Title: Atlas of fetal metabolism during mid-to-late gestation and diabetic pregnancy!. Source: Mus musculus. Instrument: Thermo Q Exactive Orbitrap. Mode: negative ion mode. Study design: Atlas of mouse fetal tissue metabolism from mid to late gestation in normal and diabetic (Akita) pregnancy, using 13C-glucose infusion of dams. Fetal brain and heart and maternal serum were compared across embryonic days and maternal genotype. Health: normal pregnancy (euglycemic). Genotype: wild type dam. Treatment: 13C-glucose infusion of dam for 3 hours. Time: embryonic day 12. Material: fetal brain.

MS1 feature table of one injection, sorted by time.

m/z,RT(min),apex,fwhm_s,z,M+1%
113.025,4.75,2.8e4,32,-,-
209.039,4.75,2.7e4,22,-,-
131.008,4.75,2.4e4,28,-,-
381.186,4.75,2.2e4,22,-,-
229.006,4.75,2.1e4,19,-,-
187.083,4.75,1.5e4,31,-,-
112.013,4.75,1.5e4,25,-,-
201.086,4.75,1.4e4,32,-,-
132.047,4.75,1.2e4,16,-,-
138.986,4.75,1.2e4,28,-,-
390.131,4.81,1.4e5,35,1,16
195.042,4.81,9.8e4,32,-,-
157.015,4.81,9.4e4,28,-,-
342.120,4.81,8.2e4,19,-,-
127.049,4.81,3.8e4,25,-,-
158.018,4.81,3.6e4,28,-,-
231.022,4.81,3.6e4,28,-,-
296.071,4.81,3.0e4,28,-,-
198.053,4.81,2.5e4,25,-,-
215.102,4.81,2.2e4,45,-,-
144.009,4.81,2.1e4,13,-,-
471.188,4.81,1.9e4,34,-,-
265.084,4.81,1.6e4,22,-,-
162.075,4.81,1.6e4,16,-,-
189.086,4.81,1.5e4,19,-,-
126.033,4.81,1.1e4,16,-,-
150.037,4.86,1.6e5,25,-,-
82.028,4.86,7.9e4,31,-,-
244.030,4.86,6.1e4,19,-,-
291.081,4.86,5.2e4,25,-,-
188.034,4.86,4.9e4,25,-,-
100.039,4.86,4.5e4,31,-,-
265.121,4.86,4.3e4,19,-,-
134.080,4.86,3.8e4,31,-,-
148.022,4.86,3.5e4,19,-,-
148.036,4.86,3.3e4,22,-,-
182.896,4.86,2.9e4,22,-,-
143.044,4.86,2.6e4,28,-,-
312.110,4.86,2.3e4,19,-,-
232.024,4.86,2.1e4,25,-,-
355.116,4.86,1.9e4,22,-,-
418.180,4.86,1.9e4,63,-,-
319.074,4.86,1.8e4,16,-,-
212.058,4.86,1.8e4,19,-,-
359.129,4.86,1.8e4,13,-,-
148.000,4.86,1.7e4,19,-,-
154.035,4.86,1.5e4,41,-,-
127.013,4.86,1.3e4,22,-,-
74.023,4.91,1.7e5,28,-,-
139.013,4.91,1.3e5,31,-,-
98.023,4.91,1.1e5,41,-,-
104.033,4.91,6.1e4,28,-,-
283.131,4.91,6.0e4,31,-,-
293.097,4.91,5.3e4,22,-,-
95.023,4.91,4.3e4,28,-,-
233.076,4.91,4.2e4,31,-,-
148.062,4.91,3.1e4,22,-,-
147.041,4.91,2.5e4,28,-,-
182.011,4.91,2.5e4,25,-,-
357.132,4.91,2.4e4,25,-,-
84.044,4.91,2.0e4,22,-,-
70.028,4.91,2.0e4,19,-,-
278.123,4.91,1.7e4,22,-,-
118.040,4.91,1.6e4,13,-,-
317.077,4.91,1.4e4,16,-,-
288.056,4.91,1.4e4,41,-,-
366.101,4.91,1.3e4,13,-,-
318.044,4.91,1.3e4,15,-,-
178.052,4.91,1.2e4,35,-,-
145.060,4.91,1.2e4,28,-,-
116.084,4.91,1.2e4,16,-,-
223.107,4.91,1.1e4,22,-,-
192.031,4.97,1.0e5,41,-,-
126.903,4.97,9.4e4,25,-,-
146.063,4.97,7.9e4,19,-,-
146.039,4.97,5.7e4,22,-,-
118.049,4.97,5.0e4,67,-,-
168.026,4.97,4.6e4,31,-,-
406.195,4.97,3.0e4,12,-,-
134.026,4.97,2.9e4,22,-,-
244.117,4.97,2.2e4,64,-,-
148.024,4.97,2.2e4,16,-,-
144.047,4.97,2.1e4,22,-,-
211.107,4.97,2.1e4,61,-,-
380.129,4.97,2.0e4,19,-,-
203.090,4.97,1.8e4,15,-,-
169.121,4.97,1.6e4,110,-,-
315.079,4.97,1.5e4,16,-,-
274.079,4.97,1.4e4,25,-,-
384.175,4.97,1.1e4,16,-,-
320.159,5.02,1.8e5,18,1,15
203.065,5.02,1.7e5,25,1,14
267.072,5.02,1.4e5,31,1,17
182.990,5.02,8.3e4,35,-,-
182.955,5.02,5.9e4,22,-,-
209.022,5.02,4.2e4,25,-,-
404.165,5.02,3.7e4,38,-,-
342.141,5.02,3.0e4,15,-,-
322.006,5.02,2.7e4,22,-,-
176.000,5.02,2.5e4,22,-,-
320.009,5.02,2.4e4,22,-,-
206.075,5.02,1.9e4,22,-,-
134.971,5.02,1.9e4,22,-,-
317.993,5.02,1.6e4,18,-,-
86.023,5.02,1.5e4,114,-,-
230.026,5.02,1.3e4,16,-,-
225.063,5.07,1.8e5,28,1,13
185.020,5.07,1.7e5,22,-,-
337.042,5.07,1.2e5,28,1,19
414.168,5.07,9.2e4,25,1,17
102.018,5.07,9.1e4,38,-,-
182.055,5.07,9.1e4,19,-,-
180.032,5.07,4.2e4,22,-,-
171.039,5.07,3.3e4,31,-,-
241.037,5.07,2.4e4,28,-,-
230.101,5.07,2.3e4,25,-,-
392.124,5.07,2.1e4,25,-,-
116.049,5.07,1.9e4,25,-,-
141.065,5.07,1.6e4,16,-,-
109.039,5.07,1.3e4,22,-,-
329.122,5.07,1.2e4,22,-,-
259.128,5.12,1.6e5,31,-,-
155.044,5.12,1.5e5,22,-,-
338.071,5.12,8.0e4,16,-,-
199.067,5.12,7.6e4,32,-,-
199.025,5.12,6.2e4,22,-,-
346.088,5.12,4.6e4,16,-,-
225.032,5.12,4.4e4,28,-,-
316.114,5.12,4.1e4,19,-,-
320.060,5.12,3.3e4,28,-,-
242.042,5.12,3.2e4,22,-,-
265.055,5.12,3.1e4,25,-,-
367.133,5.12,2.2e4,13,-,-
389.083,5.12,2.0e4,19,-,-
158.044,5.12,1.9e4,35,-,-
368.070,5.12,1.7e4,13,-,-
337.086,5.12,1.6e4,22,-,-
240.045,5.12,1.6e4,31,-,-
136.038,5.17,1.1e5,31,-,-
344.073,5.17,7.9e4,16,-,-
137.034,5.17,4.8e4,31,-,-
336.055,5.17,4.6e4,16,-,-
80.973,5.17,3.8e4,28,-,-
154.049,5.17,3.5e4,28,-,-
373.051,5.17,3.5e4,19,-,-
225.054,5.17,2.9e4,67,-,-
223.044,5.17,2.7e4,22,-,-
403.109,5.17,2.4e4,22,-,-
167.033,5.17,1.5e4,25,-,-
385.116,5.17,1.3e4,22,-,-
203.050,5.17,1.3e4,19,-,-
224.036,5.17,1.0e4,16,-,-
158.027,5.22,1.2e5,32,-,-
293.112,5.22,8.4e4,28,1,18
182.936,5.22,7.8e4,54,-,-
303.009,5.22,7.6e4,25,-,-
199.064,5.22,7.1e4,9,-,-
199.026,5.22,6.8e4,25,-,-
390.078,5.22,6.1e4,19,-,-
199.028,5.22,5.8e4,16,-,-
265.008,5.22,5.0e4,32,-,-
420.125,5.22,4.2e4,29,-,-
434.157,5.22,4.0e4,31,-,-
380.986,5.22,2.8e4,29,-,-
357.068,5.22,2.7e4,13,-,-
236.992,5.22,2.6e4,22,-,-
121.049,5.22,2.5e4,22,-,-
129.011,5.22,2.2e4,23,-,-
114.037,5.22,1.7e4,26,-,-
78.957,5.22,1.6e4,60,-,-
407.066,5.22,1.5e4,12,-,-
347.016,5.22,1.3e4,13,-,-
447.088,5.22,1.3e4,12,-,-
410.123,5.28,1.9e5,29,-,-
373.000,5.28,1.4e5,32,1,12
389.046,5.28,1.3e5,19,1,12
421.062,5.28,1.1e5,22,1,14
113.034,5.28,9.1e4,32,-,-
199.004,5.28,8.7e4,26,-,-
159.030,5.28,7.0e4,32,-,-
261.010,5.28,4.3e4,32,-,-
349.049,5.28,4.0e4,26,-,-
129.022,5.28,3.5e4,35,-,-
199.070,5.28,3.2e4,51,-,-
317.016,5.28,2.9e4,19,-,-
199.016,5.28,2.9e4,13,-,-
302.013,5.28,2.6e4,22,-,-
443.043,5.28,2.1e4,19,-,-
160.034,5.28,1.9e4,29,-,-
115.040,5.28,1.4e4,16,-,-
230.984,5.28,1.3e4,89,-,-
413.044,5.33,5.8e4,23,-,-
190.947,5.33,5.0e4,19,-,-
184.966,5.33,4.6e4,13,-,-
388.079,5.33,4.6e4,26,-,-
190.999,5.33,4.6e4,16,-,-
129.012,5.33,4.4e4,13,-,-
191.006,5.33,4.3e4,41,-,-
381.028,5.33,3.2e4,26,-,-
182.896,5.33,3.0e4,60,-,-
182.979,5.33,2.9e4,48,-,-
199.055,5.33,2.8e4,25,-,-
198.961,5.33,2.7e4,22,-,-
390.034,5.33,2.6e4,13,-,-
399.048,5.33,2.3e4,13,-,-
129.027,5.33,2.3e4,29,-,-
326.982,5.33,1.9e4,26,-,-
305.000,5.33,1.6e4,19,-,-
298.022,5.33,1.5e4,26,-,-
460.688,5.33,1.4e4,25,-,-
219.075,5.33,1.3e4,16,-,-
373.099,5.33,1.2e4,13,-,-
129.998,5.33,1.1e4,28,-,-
264.159,5.33,1.1e4,38,-,-
372.968,5.38,1.9e5,35,1,15
99.007,5.38,1.8e5,35,-,-
293.995,5.38,1.1e5,51,-,-
391.030,5.38,9.5e4,19,-,-
213.000,5.38,8.2e4,29,-,-
402.105,5.38,6.6e4,26,-,-
363.072,5.38,5.7e4,22,-,-
365.034,5.38,3.7e4,48,-,-
261.004,5.38,3.5e4,26,-,-
405.026,5.38,3.2e4,16,-,-
363.104,5.38,3.2e4,23,-,-
275.000,5.38,2.9e4,29,-,-
450.977,5.38,1.4e4,22,-,-
519.220,5.38,1.3e4,13,-,-
432.104,5.38,1.3e4,26,-,-
324.991,5.38,1.3e4,23,-,-
576.159,5.38,1.2e4,13,-,-
146.080,5.44,2.0e5,29,-,-
191.044,5.44,1.0e5,29,-,-
171.064,5.44,9.6e4,41,-,-
242.076,5.44,8.1e4,29,-,-
371.972,5.44,5.1e4,32,-,-
412.107,5.44,4.9e4,35,-,-
129.012,5.44,4.6e4,29,-,-
191.029,5.44,4.6e4,32,-,-
191.054,5.44,3.5e4,16,-,-
187.059,5.44,3.2e4,54,-,-
217.014,5.44,3.1e4,29,-,-
295.993,5.44,2.5e4,35,-,-
129.024,5.44,2.3e4,29,-,-
393.114,5.44,2.1e4,19,-,-
106.942,5.44,1.6e4,38,-,-
382.060,5.44,1.2e4,19,-,-
126.054,5.44,1.2e4,23,-,-
443.104,5.49,1.0e5,20,-,-
182.937,5.49,6.1e4,16,-,-
152.533,5.49,4.6e4,29,-,-
364.982,5.49,3.4e4,48,-,-
190.983,5.49,3.0e4,26,-,-
127.038,5.49,2.0e4,92,-,-
116.078,5.49,2.0e4,35,-,-
433.191,5.49,1.9e4,23,-,-
223.026,5.49,1.8e4,48,-,-
343.051,5.49,1.4e4,16,-,-
250.985,5.49,1.2e4,23,-,-
297.241,5.49,9.9e3,29,-,-
187.096,5.55,1.7e5,29,1,12
191.048,5.55,1.1e5,29,-,-
435.086,5.55,9.2e4,26,1,23
129.032,5.55,5.8e4,29,-,-
433.120,5.55,3.9e4,19,-,-
398.098,5.55,3.8e4,29,-,-
252.992,5.55,2.2e4,29,-,-
279.097,5.55,2.0e4,32,-,-
364.082,5.55,1.4e4,16,-,-
290.086,5.55,1.3e4,16,-,-
140.964,5.55,1.1e4,19,-,-
171.076,5.60,5.7e4,39,-,-
184.966,5.60,5.4e4,23,-,-
116.056,5.60,5.3e4,23,-,-
265.043,5.60,4.7e4,26,-,-
153.029,5.60,4.2e4,26,-,-
116.066,5.60,3.9e4,22,-,-
116.082,5.60,3.5e4,22,-,-
116.066,5.60,2.8e4,16,-,-
191.054,5.60,2.1e4,23,-,-
421.166,5.60,1.8e4,39,-,-
204.911,5.60,1.7e4,35,-,-
174.976,5.60,1.5e4,16,-,-
313.002,5.60,1.2e4,32,-,-
128.070,5.65,1.7e5,29,-,-
151.024,5.65,1.2e5,29,-,-
425.102,5.65,1.0e5,23,1,18
122.974,5.65,7.2e4,79,-,-
188.937,5.65,3.7e4,42,-,-
390.979,5.65,2.4e4,42,-,-
238.093,5.65,2.1e4,23,-,-
355.095,5.65,2.1e4,32,-,-
312.009,5.65,2.0e4,22,-,-
454.147,5.65,2.0e4,23,-,-
94.969,5.65,1.8e4,140,-,-
327.042,5.65,1.6e4,13,-,-
255.058,5.65,1.5e4,13,-,-
156.941,5.65,1.4e4,29,-,-
206.948,5.65,1.3e4,26,-,-
194.938,5.65,1.3e4,32,-,-
305.035,5.65,1.2e4,13,-,-
134.959,5.65,1.2e4,38,-,-
233.076,5.71,2.3e5,26,1,15
143.044,5.71,1.1e5,26,-,-
250.035,5.71,1.1e5,58,-,-
784.145,5.71,8.4e4,22,1,36
122.966,5.71,7.2e4,57,-,-
391.569,5.71,3.7e4,29,-,-
207.049,5.71,3.3e4,29,-,-
116.058,5.71,3.3e4,38,-,-
272.017,5.71,2.8e4,32,-,-
192.086,5.71,2.6e4,26,-,-
276.930,5.71,2.6e4,51,-,-
140.976,5.71,2.6e4,57,-,-
166.955,5.71,2.5e4,57,-,-
302.134,5.71,2.5e4,23,-,-
133.032,5.71,2.3e4,29,-,-
208.068,5.71,2.1e4,16,-,-
184.988,5.71,2.1e4,45,-,-
455.094,5.71,1.6e4,13,-,-
138.939,5.71,1.6e4,42,-,-
228.930,5.71,1.5e4,16,-,-
209.089,5.71,1.5e4,22,-,-
105.017,5.76,2.0e5,26,-,-
149.043,5.76,1.7e5,29,-,-
377.139,5.76,4.1e4,55,-,-
290.027,5.76,3.4e4,32,-,-
298.911,5.76,2.3e4,42,-,-
342.041,5.76,1.9e4,16,-,-
269.053,5.76,1.7e4,16,-,-
220.934,5.76,1.7e4,51,-,-
125.034,5.76,1.6e4,22,-,-
297.044,5.76,1.4e4,16,-,-
165.075,5.81,1.8e5,26,1,13
296.072,5.81,6.6e4,29,-,-
179.033,5.81,5.3e4,32,-,-
206.065,5.81,4.3e4,22,-,-
127.997,5.81,3.8e4,28,-,-
114.049,5.81,3.6e4,10,-,-
182.995,5.81,3.4e4,54,-,-
288.020,5.81,2.2e4,25,-,-
254.068,5.81,2.1e4,26,-,-
283.076,5.81,2.1e4,38,-,-
205.081,5.81,1.7e4,16,-,-
201.123,5.81,1.4e4,13,-,-
240.053,5.81,1.4e4,22,-,-
254.014,5.87,2.0e5,38,-,-
254.032,5.87,1.6e5,22,-,-
189.002,5.87,1.6e5,35,-,-
88.039,5.87,1.4e5,25,-,-
187.107,5.87,1.0e5,22,-,-
226.994,5.87,8.7e4,38,-,-
218.029,5.87,7.6e4,28,-,-
236.003,5.87,5.1e4,32,-,-
140.984,5.87,4.8e4,79,-,-
145.060,5.87,4.3e4,25,-,-
154.945,5.87,3.5e4,41,-,-
222.042,5.87,3.3e4,25,-,-
235.952,5.87,3.3e4,26,-,-
196.027,5.87,3.2e4,32,-,-
238.029,5.87,2.5e4,19,-,-
429.148,5.87,2.5e4,38,-,-
343.061,5.87,2.5e4,32,-,-
242.102,5.87,2.4e4,169,-,-
308.055,5.87,2.4e4,76,-,-
177.039,5.87,2.3e4,70,-,-
305.061,5.87,2.2e4,16,-,-
342.132,5.87,2.2e4,22,-,-
194.904,5.87,2.2e4,19,-,-
174.953,5.87,1.9e4,32,-,-
134.971,5.87,1.8e4,38,-,-
260.011,5.87,1.7e4,16,-,-
297.151,5.87,1.5e4,42,-,-
306.056,5.87,1.5e4,26,-,-
155.069,5.87,1.2e4,47,-,-
170.995,5.92,2.1e5,38,-,-
131.044,5.92,1.4e5,19,-,-
212.021,5.92,1.1e5,19,-,-
114.041,5.92,8.3e4,25,-,-
128.008,5.92,4.3e4,22,-,-
292.045,5.92,4.1e4,19,-,-
154.046,5.92,3.4e4,25,-,-
189.075,5.92,2.8e4,104,-,-
481.150,5.92,2.8e4,13,-,-
172.045,5.92,2.7e4,25,-,-
420.142,5.92,2.6e4,26,-,-
414.149,5.92,2.4e4,13,-,-
305.009,5.92,2.3e4,16,-,-
336.896,5.92,2.3e4,32,-,-
234.060,5.92,2.2e4,22,-,-
201.086,5.92,2.0e4,35,-,-
188.023,5.92,1.6e4,13,-,-
241.092,5.92,1.4e4,13,-,-
260.128,5.92,1.2e4,29,-,-
132.028,5.97,2.1e5,41,-,-
354.029,5.97,1.5e5,19,-,-
252.107,5.97,1.3e5,22,-,-
300.037,5.97,1.1e5,31,-,-
277.084,5.97,9.7e4,19,-,-
242.039,5.97,8.8e4,19,-,-
